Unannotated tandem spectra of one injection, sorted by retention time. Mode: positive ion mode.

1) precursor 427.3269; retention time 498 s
mz <- c(427.328, 418.323, 162.944, 185.118, 264.263, 222.020, 162.953, 410.291, 308.210, 118.923)
I <- c(1000, 271, 162, 81, 64, 60, 50, 34, 33, 27)

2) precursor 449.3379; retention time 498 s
mz <- c(449.338, 59.063, 419.341, 84.087)
I <- c(1000, 354, 294, 41)

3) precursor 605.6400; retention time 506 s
mz <- c(264.269, 265.272, 587.592, 282.279, 283.281, 252.269, 575.592, 253.272)
I <- c(1000, 809, 382, 148, 101, 88, 81, 64)

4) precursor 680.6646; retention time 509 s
mz <- c(680.662, 663.452, 495.267, 383.308, 551.331, 59.062, 369.348, 607.400, 662.638, 604.599)
I <- c(1000, 391, 138, 127, 111, 100, 90, 87, 61, 55)

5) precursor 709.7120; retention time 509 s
mz <- c(709.710, 88.112, 604.605, 622.604, 604.644, 236.241, 59.064)
I <- c(1000, 435, 387, 87, 31, 29, 20)

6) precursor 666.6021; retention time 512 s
mz <- c(631.562, 666.610, 648.629, 367.318, 339.287, 649.577)
I <- c(1000, 538, 208, 196, 158, 42)

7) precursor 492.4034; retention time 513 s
mz <- c(102.128, 419.239, 363.171, 475.304, 251.045, 391.287, 307.115, 475.328, 149.018, 475.283)
I <- c(1000, 408, 402, 257, 200, 175, 99, 62, 59, 53)

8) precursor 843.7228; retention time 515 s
mz <- c(843.724, 184.071, 841.050, 835.653, 837.669, 185.078, 825.713, 826.754, 587.449, 783.553)
I <- c(1000, 120, 37, 25, 23, 17, 16, 12, 10, 10)

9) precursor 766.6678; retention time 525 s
mz <- c(766.664, 88.112, 581.540, 184.074, 707.516, 684.620, 580.555, 579.547, 579.524, 577.519)
I <- c(1000, 150, 47, 31, 25, 15, 10, 10, 9, 8)

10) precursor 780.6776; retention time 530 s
mz <- c(780.678, 745.625, 721.482, 597.481, 102.127, 184.072, 369.352, 575.494, 722.476, 727.620)
I <- c(1000, 282, 274, 253, 137, 76, 57, 38, 34, 31)

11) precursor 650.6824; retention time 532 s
mz <- c(632.633, 264.268, 614.622, 282.279, 252.268)
I <- c(1000, 439, 144, 72, 43)

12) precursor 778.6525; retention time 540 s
mz <- c(778.661, 743.619, 473.330, 221.049, 761.631, 725.611, 237.041, 461.290, 760.638, 193.015)
I <- c(1000, 941, 267, 150, 139, 83, 63, 57, 51, 45)

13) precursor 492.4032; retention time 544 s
mz <- c(102.128, 492.404, 419.235, 363.171, 475.304, 475.290, 251.046, 149.027, 60.083, 307.115)
I <- c(1000, 329, 232, 193, 133, 112, 93, 74, 66, 49)

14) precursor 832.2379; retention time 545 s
mz <- c(832.244, 355.072, 184.073, 281.049, 429.089, 649.500, 627.527, 341.031, 772.597, 577.123)
I <- c(1000, 257, 106, 96, 83, 60, 54, 38, 36, 35)

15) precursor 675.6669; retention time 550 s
mz <- c(640.627, 360.352, 675.664)
I <- c(1000, 257, 117)

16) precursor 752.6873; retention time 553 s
mz <- c(752.688, 88.113, 361.280, 711.574, 564.455, 352.222)
I <- c(1000, 306, 75, 45, 40, 21)

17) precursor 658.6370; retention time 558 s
mz <- c(640.629, 360.348)
I <- c(1000, 150)

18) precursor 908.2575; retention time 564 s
mz <- c(908.259, 429.086, 355.069, 431.087, 430.091, 599.503, 597.484, 341.018, 357.068, 891.711)
I <- c(1000, 55, 55, 54, 37, 37, 34, 32, 27, 25)

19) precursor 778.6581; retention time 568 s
mz <- c(743.620, 778.664, 473.332, 221.048, 761.635, 725.614, 193.015, 461.290, 237.042)
I <- c(1000, 998, 303, 164, 148, 98, 44, 42, 40)

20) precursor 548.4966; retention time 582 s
mz <- c(419.346, 149.060, 475.403, 167.069, 107.048, 475.435, 513.339, 264.268)
I <- c(1000, 416, 413, 278, 185, 152, 106, 95)

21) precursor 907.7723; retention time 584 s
mz <- c(822.685, 897.674, 847.668, 561.481, 904.831, 897.709, 605.540, 625.512, 623.518, 605.568)
I <- c(1000, 759, 738, 676, 668, 665, 585, 476, 475, 468)

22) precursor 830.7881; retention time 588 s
mz <- c(533.454, 559.469, 535.468, 813.698, 573.482, 599.503, 545.455, 571.467, 587.503, 585.486)
I <- c(1000, 589, 393, 386, 357, 324, 315, 272, 208, 136)

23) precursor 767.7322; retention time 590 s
mz <- c(494.426, 468.412, 578.521, 493.424, 522.458, 550.489, 467.407, 496.440, 521.454, 524.474)
I <- c(1000, 698, 612, 586, 548, 471, 470, 362, 269, 217)

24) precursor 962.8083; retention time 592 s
mz <- c(962.807, 945.767, 649.504, 651.531, 927.805, 902.646, 651.584, 927.777, 902.707, 945.729)
I <- c(1000, 168, 167, 105, 92, 82, 70, 50, 49, 34)

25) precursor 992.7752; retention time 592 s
mz <- c(992.766, 975.796, 647.492, 671.515, 645.475, 647.526, 671.483, 975.652, 849.729, 603.508)
I <- c(1000, 60, 60, 53, 44, 33, 24, 20, 19, 16)

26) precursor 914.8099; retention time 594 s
mz <- c(914.802, 603.532, 88.113, 601.523, 897.754, 577.513, 615.497, 896.852, 521.452, 602.516)
I <- c(1000, 121, 104, 51, 34, 18, 16, 12, 12, 12)

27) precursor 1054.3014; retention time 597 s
mz <- c(1054.293, 355.068, 429.083, 341.015, 221.086, 281.052, 503.097, 503.122, 147.070, 281.073)
I <- c(1000, 156, 98, 74, 69, 51, 33, 27, 11, 10)

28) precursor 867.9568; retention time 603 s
mz <- c(88.113, 89.117, 577.520, 547.477, 611.892, 523.483, 865.052, 807.714, 573.508, 565.815)
I <- c(1000, 549, 502, 489, 431, 425, 342, 330, 278, 276)

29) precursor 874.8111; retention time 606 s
mz <- c(577.509, 576.506, 857.748, 575.497, 601.511, 603.525, 600.506, 574.490, 602.521, 599.499)
I <- c(1000, 860, 642, 636, 635, 450, 427, 379, 364, 116)

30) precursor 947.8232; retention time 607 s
mz <- c(602.522, 601.517, 930.762, 626.521, 648.505, 650.519, 625.517, 600.505, 647.501, 649.517)
I <- c(1000, 602, 492, 466, 304, 298, 235, 165, 137, 116)

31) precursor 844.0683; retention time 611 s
mz <- c(825.762, 573.482, 184.074, 547.470, 601.539, 575.514, 571.479, 549.481, 577.524, 814.102)
I <- c(1000, 972, 787, 679, 569, 556, 555, 408, 279, 165)

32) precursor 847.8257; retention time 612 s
mz <- c(574.489, 550.488, 576.504, 549.485, 573.486, 575.501, 548.473, 602.520, 830.729, 547.470)
I <- c(1000, 939, 886, 598, 568, 486, 485, 443, 357, 283)

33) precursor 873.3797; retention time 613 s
mz <- c(575.501, 576.505, 600.506, 856.745, 599.502, 574.491, 573.487, 602.521, 578.521, 601.518)
I <- c(1000, 989, 897, 872, 806, 497, 383, 378, 305, 255)

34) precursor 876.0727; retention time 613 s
mz <- c(577.510, 578.515, 576.505, 602.517, 858.753, 601.510, 575.497, 600.507, 603.526, 604.532)
I <- c(1000, 923, 794, 762, 723, 722, 431, 349, 192, 188)

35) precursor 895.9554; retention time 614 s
mz <- c(577.507, 614.608, 603.534, 578.514, 879.748, 878.735, 602.531, 575.504, 549.493, 602.517)
I <- c(1000, 688, 606, 514, 457, 457, 454, 444, 434, 303)

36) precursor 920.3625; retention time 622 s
mz <- c(920.357, 615.897, 614.894, 613.891, 616.905)
I <- c(1000, 510, 418, 153, 21)

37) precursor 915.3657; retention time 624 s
mz <- c(611.879, 610.873, 612.886, 613.891, 609.866)
I <- c(1000, 937, 634, 238, 96)

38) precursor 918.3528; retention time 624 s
mz <- c(613.891, 918.351, 614.898, 612.885)
I <- c(1000, 931, 258, 246)

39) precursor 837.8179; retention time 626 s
mz <- c(564.507, 538.491, 578.523, 563.503, 537.487, 577.519, 552.505, 550.489, 592.537, 551.503)
I <- c(1000, 763, 671, 505, 427, 296, 180, 155, 93, 92)

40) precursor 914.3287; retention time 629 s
mz <- c(914.324, 610.873, 609.865, 611.881, 612.883, 617.551, 615.530, 613.890, 601.515, 897.789)
I <- c(1000, 262, 220, 195, 100, 65, 60, 59, 46, 40)

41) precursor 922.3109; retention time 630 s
mz <- c(88.112, 617.898, 616.887, 789.976, 615.904, 578.503, 649.501, 649.525, 633.859)
I <- c(1000, 567, 500, 458, 405, 340, 332, 332, 274)

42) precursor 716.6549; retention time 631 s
mz <- c(370.355, 369.350, 371.357, 699.601, 147.118)
I <- c(1000, 917, 655, 61, 41)

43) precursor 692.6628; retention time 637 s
mz <- c(370.355, 371.358, 369.351)
I <- c(1000, 677, 537)

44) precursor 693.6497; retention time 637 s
mz <- c(370.355, 371.358, 369.351, 372.362, 676.608)
I <- c(1000, 920, 396, 394, 42)

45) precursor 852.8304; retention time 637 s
mz <- c(579.526, 578.521, 553.510, 552.505, 551.499, 577.519)
I <- c(1000, 707, 484, 445, 242, 233)

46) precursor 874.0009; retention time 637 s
mz <- c(576.511, 600.511, 856.754, 591.544, 855.742, 601.514, 574.493, 602.543, 603.547, 591.519)
I <- c(1000, 678, 440, 290, 288, 273, 261, 255, 229, 224)

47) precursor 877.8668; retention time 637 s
mz <- c(578.521, 604.537, 577.518, 603.533, 576.507, 580.536, 575.503, 579.535, 860.780, 606.551)
I <- c(1000, 902, 727, 553, 262, 228, 145, 128, 115, 63)

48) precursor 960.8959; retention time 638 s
mz <- c(960.892, 102.127, 925.781, 88.113, 943.795, 943.760, 673.488, 603.541, 957.864, 925.826)
I <- c(1000, 154, 38, 33, 32, 23, 15, 10, 9, 9)

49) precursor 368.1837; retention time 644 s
mz <- c(351.232, 259.237, 135.116, 160.120, 201.164, 161.132, 351.194, 247.247, 213.191, 101.054)
I <- c(1000, 537, 504, 422, 378, 254, 250, 210, 195, 134)

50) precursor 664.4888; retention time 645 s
mz <- c(369.348, 629.526, 608.388, 647.432, 495.269, 647.550, 369.364, 496.271, 161.132, 367.330)
I <- c(1000, 367, 289, 268, 195, 179, 162, 104, 104, 90)

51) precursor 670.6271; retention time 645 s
mz <- c(371.359, 372.360, 670.630, 370.355, 373.368, 369.357, 161.133)
I <- c(1000, 793, 714, 583, 331, 228, 65)

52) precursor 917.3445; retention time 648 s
mz <- c(917.346, 612.885, 613.891, 611.879, 614.893)
I <- c(1000, 623, 359, 48, 28)

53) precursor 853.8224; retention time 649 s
mz <- c(580.537, 552.505, 579.535, 551.503)
I <- c(1000, 524, 423, 264)

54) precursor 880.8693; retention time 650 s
mz <- c(607.562, 579.529, 581.541, 606.555, 578.523, 580.538, 551.504, 577.518, 605.551)
I <- c(1000, 735, 545, 505, 503, 497, 352, 164, 140)

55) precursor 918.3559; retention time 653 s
mz <- c(918.352, 613.891, 612.883, 614.895)
I <- c(1000, 854, 109, 109)

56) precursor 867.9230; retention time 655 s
mz <- c(580.537, 579.533)
I <- c(1000, 680)

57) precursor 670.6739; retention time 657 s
mz <- c(370.356, 371.359, 369.352)
I <- c(1000, 724, 400)

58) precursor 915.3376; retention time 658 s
mz <- c(915.335, 611.878, 610.874, 612.885, 613.893, 609.869)
I <- c(1000, 340, 298, 208, 69, 27)

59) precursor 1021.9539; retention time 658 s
mz <- c(1021.958, 370.355, 369.351, 371.359, 739.696, 738.700, 733.690, 732.669)
I <- c(1000, 194, 173, 53, 16, 13, 9, 8)

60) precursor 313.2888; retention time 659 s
mz <- c(149.022, 313.287, 91.055, 205.087, 243.212, 161.134, 269.034, 175.148, 121.026)
I <- c(1000, 896, 891, 303, 50, 49, 48, 47, 43)

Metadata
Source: Homo sapiens
Study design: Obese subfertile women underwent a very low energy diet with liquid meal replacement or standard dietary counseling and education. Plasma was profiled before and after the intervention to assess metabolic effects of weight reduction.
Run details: material: plasma
Title: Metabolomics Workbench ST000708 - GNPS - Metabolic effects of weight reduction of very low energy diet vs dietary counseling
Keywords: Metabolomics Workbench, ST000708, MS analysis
